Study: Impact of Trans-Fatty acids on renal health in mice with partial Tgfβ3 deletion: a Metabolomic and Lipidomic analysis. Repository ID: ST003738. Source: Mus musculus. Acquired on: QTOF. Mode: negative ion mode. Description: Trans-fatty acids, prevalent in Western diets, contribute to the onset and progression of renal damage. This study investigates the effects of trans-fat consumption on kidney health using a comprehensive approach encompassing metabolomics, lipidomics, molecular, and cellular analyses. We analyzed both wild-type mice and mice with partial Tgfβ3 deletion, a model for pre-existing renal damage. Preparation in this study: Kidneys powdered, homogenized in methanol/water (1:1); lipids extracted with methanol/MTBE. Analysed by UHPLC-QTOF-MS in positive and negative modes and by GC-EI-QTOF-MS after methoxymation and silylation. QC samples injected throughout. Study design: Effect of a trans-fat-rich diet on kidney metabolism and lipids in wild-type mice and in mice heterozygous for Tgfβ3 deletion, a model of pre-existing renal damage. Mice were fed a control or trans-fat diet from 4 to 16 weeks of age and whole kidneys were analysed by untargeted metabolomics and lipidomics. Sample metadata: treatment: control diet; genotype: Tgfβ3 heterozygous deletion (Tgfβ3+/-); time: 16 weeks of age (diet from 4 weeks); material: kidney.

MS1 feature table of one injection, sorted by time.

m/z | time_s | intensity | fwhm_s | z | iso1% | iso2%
206.988 | 252 | 3.7e3 | 24 | - | - | -
329.249 | 255 | 1.4e3 | 11 | - | - | -
221.947 | 256 | 1.8e3 | 250 | - | - | -
340.985 | 256 | 9.9e2 | 135 | - | - | -
248.965 | 257 | 9.0e2 | 83 | - | - | -
176.950 | 257 | 8.8e2 | 12 | - | - | -
523.989 | 258 | 9.4e2 | 27 | - | - | -
422.153 | 262 | 1.9e3 | 10 | - | - | -
668.235 | 262 | 9.8e2 | 16 | - | - | -
515.147 | 262 | 8.8e2 | 8 | - | - | -
403.228 | 263 | 3.6e3 | 8 | 1 | 22 | -
365.210 | 263 | 3.2e3 | 9 | 1 | 20 | -
594.217 | 263 | 2.9e3 | 12 | 1 | 48 | 23
385.191 | 263 | 2.5e3 | 11 | 1 | 25 | -
442.167 | 263 | 2.1e3 | 8 | 1 | 36 | 31
436.133 | 263 | 1.5e3 | 10 | - | - | -
377.229 | 263 | 1.4e3 | 11 | - | - | -
510.160 | 263 | 1.4e3 | 10 | - | - | -
467.191 | 263 | 1.1e3 | 8 | - | - | -
627.441 | 263 | 1.0e3 | 8 | - | - | -
518.090 | 263 | 9.1e2 | 12 | - | - | -
323.221 | 264 | 2.6e3 | 8 | 1 | 25 | -
391.135 | 264 | 1.9e3 | 9 | - | - | -
481.206 | 264 | 1.8e3 | 10 | 1 | 32 | -
460.213 | 264 | 1.8e3 | 11 | - | - | -
384.161 | 264 | 1.8e3 | 7 | - | - | -
682.058 | 264 | 1.4e3 | 399 | - | - | -
455.207 | 264 | 1.4e3 | 8 | - | - | -
463.231 | 264 | 1.4e3 | 13 | - | - | -
437.231 | 264 | 1.3e3 | 13 | - | - | -
356.165 | 264 | 1.3e3 | 8 | - | - | -
355.159 | 264 | 1.2e3 | 8 | - | - | -
492.185 | 264 | 1.2e3 | 13 | - | - | -
565.263 | 264 | 1.1e3 | 12 | - | - | -
313.182 | 264 | 1.1e3 | 10 | - | - | -
441.190 | 264 | 1.1e3 | 9 | - | - | -
520.197 | 264 | 1.1e3 | 15 | - | - | -
563.091 | 264 | 1.0e3 | 11 | - | - | -
299.259 | 264 | 1.0e3 | 13 | - | - | -
381.105 | 264 | 9.4e2 | 9 | - | - | -
393.132 | 264 | 8.8e2 | 6 | - | - | -
363.213 | 265 | 1.2e3 | 10 | - | - | -
594.378 | 265 | 1.1e3 | 16 | - | - | -
656.395 | 265 | 1.0e3 | 7 | - | - | -
680.059 | 266 | 2.8e3 | 405 | - | - | -
357.172 | 266 | 1.4e3 | 13 | - | - | -
418.165 | 266 | 1.3e3 | 11 | - | - | -
292.982 | 266 | 8.9e2 | 12 | - | - | -
148.901 | 267 | 1.5e3 | 47 | - | - | -
781.954 | 268 | 1.0e3 | 241 | - | - | -
176.954 | 269 | 9.8e2 | 11 | - | - | -
305.248 | 271 | 1.4e3 | 10 | - | - | -
494.325 | 273 | 1.2e3 | 10 | - | - | -
217.861 | 274 | 1.8e3 | 180 | - | - | -
94.918 | 275 | 1.1e3 | 150 | - | - | -
241.058 | 276 | 1.0e3 | 52 | - | - | -
248.963 | 277 | 1.0e3 | 13 | - | - | -
327.034 | 278 | 9.4e2 | 319 | - | - | -
532.303 | 279 | 8.9e2 | 13 | - | - | -
452.287 | 280 | 2.4e3 | 17 | - | - | -
195.913 | 280 | 8.8e2 | 77 | - | - | -
502.223 | 281 | 2.7e3 | 8 | - | - | -
433.966 | 284 | 1.1e3 | 342 | - | - | -
255.943 | 284 | 9.7e2 | 69 | - | - | -
229.010 | 285 | 9.6e2 | 106 | - | - | -
123.005 | 286 | 1.1e3 | 33 | - | - | -
210.950 | 287 | 2.4e3 | 375 | - | - | -
180.917 | 287 | 1.6e3 | 296 | - | - | -
463.288 | 287 | 1.3e3 | 14 | - | - | -
185.884 | 287 | 1.1e3 | 94 | - | - | -
194.923 | 288 | 9.4e2 | 27 | - | - | -
410.177 | 292 | 1.0e3 | 13 | - | - | -
391.224 | 293 | 2.5e3 | 11 | - | - | -
429.244 | 293 | 2.0e3 | 11 | 1 | 26 | -
383.189 | 293 | 1.4e3 | 9 | - | - | -
444.181 | 293 | 1.3e3 | 11 | - | - | -
382.181 | 293 | 1.2e3 | 8 | - | - | -
462.149 | 293 | 9.6e2 | 10 | - | - | -
479.195 | 293 | 9.6e2 | 7 | - | - | -
495.167 | 293 | 9.4e2 | 9 | - | - | -
481.222 | 293 | 9.0e2 | 11 | - | - | -
546.213 | 293 | 8.8e2 | 14 | - | - | -
349.237 | 294 | 2.8e3 | 12 | - | - | -
411.206 | 294 | 2.4e3 | 11 | 1 | 34 | -
620.233 | 294 | 2.3e3 | 12 | 1 | 58 | 33
417.150 | 294 | 1.4e3 | 12 | - | - | -
486.228 | 294 | 1.4e3 | 11 | - | - | -
448.169 | 294 | 1.3e3 | 8 | - | - | -
536.177 | 294 | 1.1e3 | 9 | - | - | -
241.059 | 294 | 8.9e2 | 139 | - | - | -
415.228 | 295 | 3.4e3 | 11 | 1 | 25 | -
468.183 | 295 | 1.2e3 | 11 | - | - | -
489.249 | 295 | 1.1e3 | 15 | - | - | -
518.201 | 295 | 1.0e3 | 12 | - | - | -
403.243 | 295 | 9.8e2 | 8 | - | - | -
151.896 | 296 | 1.5e3 | 110 | - | - | -
507.221 | 296 | 1.3e3 | 10 | - | - | -
131.897 | 296 | 1.1e3 | 32 | - | - | -
463.245 | 296 | 8.8e2 | 10 | - | - | -
447.271 | 297 | 2.3e3 | 9 | - | - | -
738.474 | 297 | 1.2e3 | 7 | - | - | -
582.378 | 297 | 9.9e2 | 25 | - | - | -
653.102 | 297 | 9.1e2 | 64 | - | - | -
482.166 | 298 | 2.1e3 | 10 | 1 | 28 | 75
570.211 | 299 | 2.1e3 | 9 | 1 | 33 | -
253.920 | 299 | 1.8e3 | 322 | - | - | -
651.104 | 299 | 1.6e3 | 361 | - | - | -
500.227 | 299 | 9.3e2 | 9 | - | - | -
477.305 | 300 | 1.7e3 | 11 | - | - | -
176.953 | 304 | 1.0e3 | 10 | - | - | -
102.934 | 308 | 1.5e3 | 92 | - | - | -
625.105 | 308 | 1.1e3 | 184 | - | - | -
503.067 | 309 | 1.7e3 | 296 | - | - | -
138.945 | 310 | 8.9e2 | 142 | - | - | -
221.970 | 310 | 8.9e2 | 25 | - | - | -
331.265 | 311 | 2.0e3 | 10 | 1 | 32 | -
239.905 | 316 | 1.8e3 | 261 | - | - | -
681.060 | 318 | 1.7e3 | 374 | - | - | -
198.966 | 320 | 1.8e3 | 455 | - | - | -
221.949 | 320 | 1.7e3 | 21 | - | - | -
182.897 | 322 | 1.0e3 | 36 | - | - | -
262.859 | 322 | 1.0e3 | 80 | - | - | -
176.954 | 322 | 8.9e2 | 14 | - | - | -
236.949 | 325 | 1.0e3 | 7 | - | - | -
230.956 | 325 | 9.0e2 | 345 | - | - | -
255.944 | 326 | 1.0e3 | 29 | - | - | -
180.900 | 327 | 1.6e3 | 78 | - | - | -
161.894 | 327 | 1.2e3 | 40 | - | - | -
256.953 | 328 | 1.6e3 | 292 | - | - | -
508.341 | 329 | 8.8e2 | 20 | - | - | -
601.279 | 331 | 9.8e2 | 12 | - | - | -
642.255 | 331 | 8.9e2 | 9 | - | - | -
550.282 | 332 | 2.1e3 | 14 | 1 | 35 | -
310.966 | 332 | 1.5e3 | 51 | - | - | -
370.004 | 335 | 1.9e3 | 483 | - | - | -
248.964 | 336 | 1.2e3 | 65 | - | - | -
182.955 | 339 | 9.3e2 | 124 | - | - | -
340.985 | 346 | 1.1e3 | 86 | - | - | -
176.979 | 348 | 1.2e3 | 46 | - | - | -
176.954 | 348 | 8.8e2 | 21 | - | - | -
401.975 | 349 | 9.8e2 | 46 | - | - | -
420.844 | 351 | 1.1e3 | 149 | - | - | -
596.394 | 351 | 9.0e2 | 36 | - | - | -
352.859 | 352 | 1.8e3 | 84 | - | - | -
551.359 | 355 | 1.6e3 | 12 | - | - | -
226.966 | 355 | 1.0e3 | 38 | - | - | -
188.948 | 358 | 9.1e2 | 18 | - | - | -
800.957 | 358 | 9.0e2 | 62 | - | - | -
236.951 | 359 | 1.4e3 | 31 | - | - | -
467.318 | 359 | 1.2e3 | 13 | - | - | -
386.983 | 360 | 9.7e2 | 175 | - | - | -
363.928 | 361 | 1.2e3 | 40 | - | - | -
608.039 | 362 | 1.2e3 | 448 | - | - | -
289.907 | 365 | 9.6e2 | 40 | - | - | -
224.965 | 369 | 3.7e3 | 478 | - | - | -
225.004 | 371 | 1.1e3 | 92 | - | - | -
479.320 | 373 | 3.7e3 | 13 | 1 | 31 | -
450.184 | 374 | 1.3e3 | 10 | - | - | -
509.237 | 374 | 1.0e3 | 12 | - | - | -
488.245 | 374 | 9.0e2 | 12 | - | - | -
429.195 | 375 | 3.0e3 | 12 | 1 | 25 | 32
417.244 | 375 | 2.3e3 | 11 | 1 | 27 | -
351.252 | 375 | 2.3e3 | 11 | 1 | 26 | -
622.249 | 375 | 1.6e3 | 18 | 1 | 52 | 34
412.193 | 375 | 1.4e3 | 9 | - | - | -
464.164 | 375 | 1.3e3 | 10 | - | - | -
419.167 | 375 | 1.3e3 | 12 | - | - | -
385.200 | 375 | 9.8e2 | 14 | - | - | -
431.260 | 376 | 1.8e3 | 12 | - | - | -
393.241 | 376 | 1.6e3 | 10 | - | - | -
470.197 | 376 | 1.1e3 | 12 | - | - | -
497.181 | 376 | 1.1e3 | 12 | - | - | -
520.216 | 377 | 9.2e2 | 14 | - | - | -
413.222 | 379 | 1.7e3 | 14 | - | - | -
236.953 | 380 | 1.2e3 | 24 | - | - | -
381.232 | 380 | 1.0e3 | 14 | - | - | -
437.815 | 380 | 9.1e2 | 181 | - | - | -
152.899 | 383 | 1.2e3 | 46 | - | - | -
597.011 | 385 | 9.4e2 | 301 | - | - | -
652.102 | 388 | 9.5e2 | 334 | - | - | -
281.967 | 391 | 9.2e2 | 26 | - | - | -
206.989 | 394 | 3.5e3 | 7 | - | - | -
577.085 | 394 | 1.5e3 | 326 | - | - | -
236.950 | 397 | 9.4e2 | 36 | - | - | -
248.963 | 398 | 1.2e3 | 49 | - | - | -
282.011 | 399 | 1.8e3 | 28 | - | - | -
181.927 | 402 | 1.7e3 | 324 | - | - | -
152.900 | 403 | 8.9e2 | 80 | - | - | -
607.422 | 404 | 8.9e2 | 10 | - | - | -
270.971 | 405 | 2.9e3 | 420 | - | - | -
94.917 | 405 | 1.0e3 | 11 | - | - | -
176.951 | 405 | 9.2e2 | 21 | - | - | -
236.953 | 405 | 9.1e2 | 8 | - | - | -
309.280 | 407 | 9.1e2 | 12 | - | - | -
149.908 | 408 | 1.8e3 | 197 | - | - | -
180.900 | 409 | 1.5e3 | 116 | - | - | -
94.918 | 409 | 9.5e2 | 37 | - | - | -
209.928 | 410 | 1.1e3 | 30 | - | - | -
534.021 | 411 | 1.3e3 | 328 | - | - | -
243.890 | 411 | 1.2e3 | 141 | - | - | -
291.884 | 412 | 9.3e2 | 30 | - | - | -
256.935 | 415 | 1.4e3 | 183 | - | - | -
196.970 | 416 | 1.4e3 | 141 | - | - | -
365.922 | 422 | 8.8e2 | 12 | - | - | -
225.005 | 423 | 1.2e3 | 50 | - | - | -
241.059 | 428 | 1.0e3 | 27 | - | - | -
429.048 | 432 | 2.7e3 | 294 | - | - | -
352.862 | 432 | 1.5e3 | 12 | - | - | -
237.020 | 432 | 1.2e3 | 179 | - | - | -
255.943 | 433 | 1.0e3 | 101 | - | - | -
329.958 | 436 | 1.5e3 | 70 | - | - | -
248.080 | 436 | 9.5e2 | 16 | - | - | -
151.897 | 436 | 9.4e2 | 26 | - | - | -
300.937 | 439 | 9.7e2 | 32 | - | - | -
352.859 | 441 | 1.8e3 | 130 | - | - | -
311.962 | 441 | 8.9e2 | 57 | - | - | -
374.955 | 442 | 2.5e3 | 183 | - | - | -
301.932 | 443 | 1.4e3 | 150 | - | - | -
465.920 | 446 | 9.1e2 | 179 | - | - | -
218.983 | 447 | 8.8e2 | 51 | - | - | -
621.438 | 448 | 9.4e2 | 13 | - | - | -
443.830 | 450 | 8.9e2 | 124 | - | - | -
206.988 | 452 | 3.6e3 | 24 | - | - | -
448.976 | 452 | 1.4e3 | 183 | - | - | -
255.943 | 452 | 1.3e3 | 26 | - | - | -
236.951 | 452 | 1.2e3 | 81 | - | - | -
420.844 | 453 | 9.9e2 | 13 | - | - | -
196.920 | 455 | 9.7e2 | 197 | - | - | -
291.883 | 455 | 9.5e2 | 25 | - | - | -
444.021 | 456 | 8.8e2 | 325 | - | - | -
699.123 | 457 | 1.0e3 | 180 | - | - | -
151.895 | 457 | 8.8e2 | 50 | - | - | -
146.958 | 458 | 1.2e3 | 9 | - | - | -
281.967 | 460 | 9.9e2 | 133 | - | - | -
670.029 | 463 | 1.9e3 | 301 | - | - | -
310.965 | 464 | 1.5e3 | 130 | - | - | -
736.519 | 465 | 1.6e3 | 13 | 1 | 52 | -
726.120 | 465 | 1.2e3 | 193 | - | - | -
209.928 | 465 | 9.3e2 | 55 | - | - | -
292.981 | 465 | 8.7e2 | 5 | - | - | -
129.976 | 467 | 2.1e3 | 367 | - | - | -
331.027 | 467 | 9.9e2 | 173 | - | - | -
745.048 | 468 | 1.4e3 | 176 | - | - | -
327.185 | 468 | 1.3e3 | 552 | - | - | -
357.027 | 469 | 1.8e3 | 180 | - | - | -
176.953 | 469 | 1.0e3 | 43 | - | - | -
144.923 | 473 | 8.8e2 | 110 | - | - | -
292.980 | 474 | 9.2e2 | 6 | - | - | -
579.390 | 475 | 2.7e3 | 14 | 1 | 44 | -
168.990 | 481 | 9.0e2 | 56 | - | - | -
146.962 | 485 | 1.2e3 | 9 | - | - | -
377.949 | 489 | 8.9e2 | 102 | - | - | -
835.558 | 490 | 1.1e3 | 12 | 1 | 76 | -
744.048 | 493 | 2.1e3 | 188 | - | - | -
447.975 | 495 | 3.7e3 | 261 | - | - | -
727.119 | 497 | 8.9e2 | 202 | - | - | -
206.988 | 498 | 3.4e3 | 7 | - | - | -
725.122 | 499 | 1.7e3 | 191 | - | - | -
376.951 | 499 | 1.3e3 | 150 | - | - | -
671.030 | 499 | 1.0e3 | 323 | - | - | -
402.976 | 500 | 1.1e3 | 183 | - | - | -
94.918 | 500 | 1.0e3 | 104 | - | - | -
283.008 | 500 | 9.5e2 | 184 | - | - | -
754.077 | 504 | 3.0e3 | 197 | - | - | -
746.045 | 507 | 1.5e3 | 171 | - | - | -
340.985 | 509 | 1.0e3 | 117 | - | - | -
253.920 | 510 | 1.8e3 | 66 | - | - | -
152.897 | 510 | 9.3e2 | 21 | - | - | -
180.917 | 512 | 1.6e3 | 159 | - | - | -
310.966 | 512 | 1.3e3 | 27 | - | - | -
94.920 | 513 | 9.5e2 | 15 | - | - | -
598.008 | 514 | 1.2e3 | 178 | 1 | 40 | -
430.048 | 517 | 1.1e3 | 260 | - | - | -
68.996 | 518 | 1.0e3 | 58 | - | - | -
433.966 | 520 | 8.8e2 | 96 | - | - | -
206.988 | 521 | 3.4e3 | 15 | - | - | -
755.078 | 521 | 2.1e3 | 198 | - | - | -
365.922 | 523 | 9.5e2 | 87 | - | - | -
193.030 | 526 | 1.3e3 | 42 | - | - | -
289.907 | 526 | 1.1e3 | 134 | - | - | -
451.969 | 526 | 9.1e2 | 149 | - | - | -
170.871 | 527 | 1.0e3 | 90 | - | - | -
327.958 | 529 | 9.7e2 | 18 | - | - | -
151.895 | 530 | 1.0e3 | 122 | - | - | -
195.914 | 531 | 8.8e2 | 8 | - | - | -
352.860 | 532 | 1.9e3 | 36 | - | - | -
221.976 | 534 | 8.8e2 | 35 | - | - | -
254.937 | 537 | 3.3e3 | 261 | - | - | -
956.976 | 537 | 1.4e3 | 27 | 2 | 72 | -
340.984 | 537 | 9.8e2 | 32 | - | - | -
176.951 | 538 | 1.0e3 | 56 | - | - | -
352.856 | 539 | 1.8e3 | 8 | - | - | -
255.943 | 539 | 1.3e3 | 95 | - | - | -
330.953 | 540 | 1.8e3 | 178 | - | - | -
248.961 | 540 | 1.4e3 | 9 | - | - | -
672.027 | 540 | 1.2e3 | 328 | - | - | -
182.897 | 540 | 9.4e2 | 170 | - | - | -
206.988 | 541 | 3.1e3 | 6 | - | - | -
363.928 | 542 | 1.3e3 | 141 | - | - | -
596.010 | 543 | 1.7e3 | 263 | - | - | -
523.989 | 543 | 1.3e3 | 184 | - | - | -
292.980 | 543 | 9.0e2 | 24 | - | - | -
449.971 | 544 | 2.0e3 | 152 | 1 | 32 | -
129.868 | 545 | 9.2e2 | 26 | - | - | -
244.973 | 546 | 1.3e3 | 39 | - | - | -
413.003 | 550 | 1.3e3 | 180 | 1 | 42 | -
521.992 | 551 | 2.3e3 | 185 | 1 | 45 | -
818.066 | 553 | 1.3e3 | 31 | 1 | 60 | 74
299.936 | 554 | 3.1e3 | 292 | - | - | -
281.966 | 555 | 1.1e3 | 17 | - | - | -
800.134 | 556 | 8.9e2 | 28 | 1 | 73 | -
948.989 | 557 | 1.9e3 | 6 | 2 | 90 | -
440.888 | 558 | 9.0e2 | 80 | - | - | -
974.933 | 559 | 8.9e2 | 218 | - | - | -
304.914 | 560 | 3.3e3 | 430 | - | - | -
373.046 | 560 | 1.1e3 | 42 | - | - | -
150.963 | 562 | 1.1e3 | 16 | - | - | -
547.193 | 562 | 1.1e3 | 15 | - | - | -
931.944 | 562 | 1.1e3 | 111 | - | - | -
174.878 | 562 | 1.1e3 | 40 | - | - | -
89.917 | 562 | 9.5e2 | 13 | - | - | -
552.268 | 563 | 3.4e3 | 12 | 1 | 38 | 39
135.902 | 563 | 3.3e3 | 24 | - | - | -
495.324 | 563 | 3.0e3 | 11 | 1 | 29 | -
242.944 | 563 | 2.7e3 | 322 | - | - | -
221.948 | 563 | 2.5e3 | 349 | - | - | -
554.223 | 563 | 1.9e3 | 14 | - | - | -
529.238 | 563 | 1.7e3 | 11 | - | - | -
528.238 | 563 | 1.7e3 | 11 | - | - | -
117.000 | 563 | 1.6e3 | 19 | - | - | -
159.982 | 563 | 1.5e3 | 122 | - | - | -
209.928 | 563 | 1.1e3 | 97 | - | - | -
542.239 | 563 | 1.0e3 | 11 | - | - | -
550.184 | 563 | 9.3e2 | 13 | - | - | -
92.902 | 563 | 8.8e2 | 30 | - | - | -
352.857 | 564 | 2.7e3 | 23 | - | - | -
114.989 | 564 | 2.7e3 | 403 | - | - | -
486.277 | 564 | 2.5e3 | 10 | 1 | 37 | -
564.251 | 564 | 2.5e3 | 14 | 1 | 38 | -
531.239 | 564 | 2.4e3 | 12 | 1 | 29 | 43
635.410 | 564 | 1.5e3 | 12 | 1 | 42 | -
562.297 | 564 | 1.5e3 | 12 | 1 | 37 | -
530.241 | 564 | 1.3e3 | 11 | - | - | -
218.868 | 564 | 1.3e3 | 39 | - | - | -
262.859 | 564 | 1.2e3 | 85 | - | - | -
896.568 | 564 | 9.8e2 | 7 | 1 | 55 | 69
597.306 | 564 | 9.3e2 | 12 | - | - | -
514.276 | 565 | 3.3e3 | 10 | 1 | 44 | -
132.960 | 565 | 2.4e3 | 23 | - | - | -
473.284 | 565 | 2.3e3 | 26 | 1 | 36 | -
611.320 | 565 | 1.9e3 | 9 | 1 | 38 | -
420.844 | 565 | 1.7e3 | 101 | - | - | -
906.596 | 565 | 1.5e3 | 11 | 1 | 68 | 62
916.623 | 565 | 1.5e3 | 13 | 1 | 56 | -
90.905 | 565 | 1.4e3 | 54 | - | - | -
180.900 | 565 | 1.4e3 | 173 | - | - | -
525.239 | 565 | 1.4e3 | 10 | 1 | 35 | 71
563.332 | 565 | 9.1e2 | 12 | - | - | -
580.297 | 565 | 8.8e2 | 11 | - | - | -
136.910 | 566 | 2.4e3 | 36 | - | - | -
338.874 | 566 | 1.9e3 | 23 | - | - | -
426.968 | 566 | 1.8e3 | 22 | - | - | -
320.887 | 566 | 1.6e3 | 485 | - | - | -
861.674 | 566 | 1.1e3 | 12 | 1 | 67 | -
406.863 | 566 | 1.1e3 | 84 | - | - | -
235.926 | 567 | 2.6e3 | 302 | - | - | -
546.189 | 567 | 2.2e3 | 21 | - | - | -
90.998 | 567 | 1.9e3 | 14 | - | - | -
239.905 | 567 | 1.8e3 | 64 | - | - | -
523.330 | 567 | 1.5e3 | 15 | - | - | -
299.027 | 567 | 1.4e3 | 72 | - | - | -
648.183 | 567 | 1.0e3 | 11 | - | - | -
548.187 | 568 | 2.6e3 | 18 | - | - | -
173.871 | 568 | 1.4e3 | 47 | - | - | -
97.932 | 568 | 1.1e3 | 8 | - | - | -
122.931 | 568 | 1.1e3 | 19 | - | - | -
792.493 | 569 | 1.2e3 | 18 | - | - | -
291.883 | 569 | 9.3e2 | 122 | - | - | -
241.058 | 569 | 9.0e2 | 45 | - | - | -
164.929 | 570 | 1.6e3 | 453 | - | - | -
137.900 | 570 | 1.1e3 | 28 | - | - | -
341.109 | 572 | 1.0e3 | 9 | - | - | -
226.966 | 573 | 1.5e3 | 223 | - | - | -
225.007 | 573 | 1.4e3 | 34 | - | - | -
57.951 | 575 | 1.0e3 | 68 | - | - | -
756.076 | 576 | 1.6e3 | 259 | 1 | 45 | -
281.967 | 578 | 8.9e2 | 78 | - | - | -
920.595 | 581 | 3.4e3 | 18 | 1 | 51 | 21
102.934 | 581 | 1.9e3 | 337 | - | - | -
352.856 | 582 | 1.8e3 | 17 | - | - | -
94.918 | 583 | 1.1e3 | 43 | - | - | -
874.589 | 584 | 1.2e3 | 20 | - | - | -
745.048 | 585 | 1.2e3 | 244 | - | - | -
184.877 | 587 | 9.9e2 | 38 | - | - | -
164.895 | 587 | 9.5e2 | 263 | - | - | -
252.997 | 593 | 2.9e3 | 208 | - | - | -
403.048 | 594 | 1.2e3 | 126 | - | - | -
294.182 | 594 | 1.1e3 | 236 | - | - | -
225.006 | 595 | 1.1e3 | 42 | - | - | -
503.067 | 596 | 1.6e3 | 172 | - | - | -
